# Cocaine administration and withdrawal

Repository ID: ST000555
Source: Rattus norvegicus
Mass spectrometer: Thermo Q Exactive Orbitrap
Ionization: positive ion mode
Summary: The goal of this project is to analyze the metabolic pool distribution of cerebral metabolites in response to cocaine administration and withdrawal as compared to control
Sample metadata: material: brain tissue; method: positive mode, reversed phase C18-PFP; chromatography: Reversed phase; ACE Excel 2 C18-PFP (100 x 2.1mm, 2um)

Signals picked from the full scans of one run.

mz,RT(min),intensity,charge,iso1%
186.1,2.12,9.8e4,-,-
591.1,2.12,6.2e4,1,28
261.2,2.12,5.3e4,-,-
626.3,2.12,4.7e4,1,50
509.8,2.12,1.3e5,1,43
238.2,2.12,8.8e4,-,-
237.2,2.12,3.5e4,-,-
368.1,2.13,6.3e4,1,27
832.5,2.13,5.8e4,-,-
645.7,2.13,5.7e4,1,33
679.3,2.13,4.9e4,-,-
408.1,2.13,4.5e4,-,-
657.4,2.13,4.0e4,1,44
484.3,2.13,4.0e4,1,40
937.2,2.14,7.7e4,-,-
471.3,2.14,6.4e4,-,-
555.8,2.14,4.8e4,-,-
515.2,2.14,4.1e4,-,-
493.3,2.14,3.8e4,-,-
475.1,2.14,3.2e4,-,-
403.2,2.14,1.5e5,1,23
743.9,2.14,8.6e4,1,24
937.8,2.14,6.8e4,-,-
295.2,2.14,6.2e4,-,-
489.9,2.14,4.0e4,-,-
624.8,2.15,7.7e4,-,-
374.8,2.15,7.2e4,-,-
523.7,2.15,6.3e4,-,-
390.2,2.15,5.7e4,-,-
380.4,2.15,5.3e4,-,-
239.2,2.15,3.6e4,-,-
472.3,2.15,3.5e4,-,-
180.2,2.16,1.0e5,-,-
393.2,2.16,6.3e4,1,39
523.4,2.16,3.3e4,-,-
423.5,2.16,8.0e4,1,23
634.5,2.16,3.9e4,1,40
493.8,2.16,3.7e4,-,-
129.2,2.16,3.5e4,-,-
381.2,2.16,3.3e4,-,-
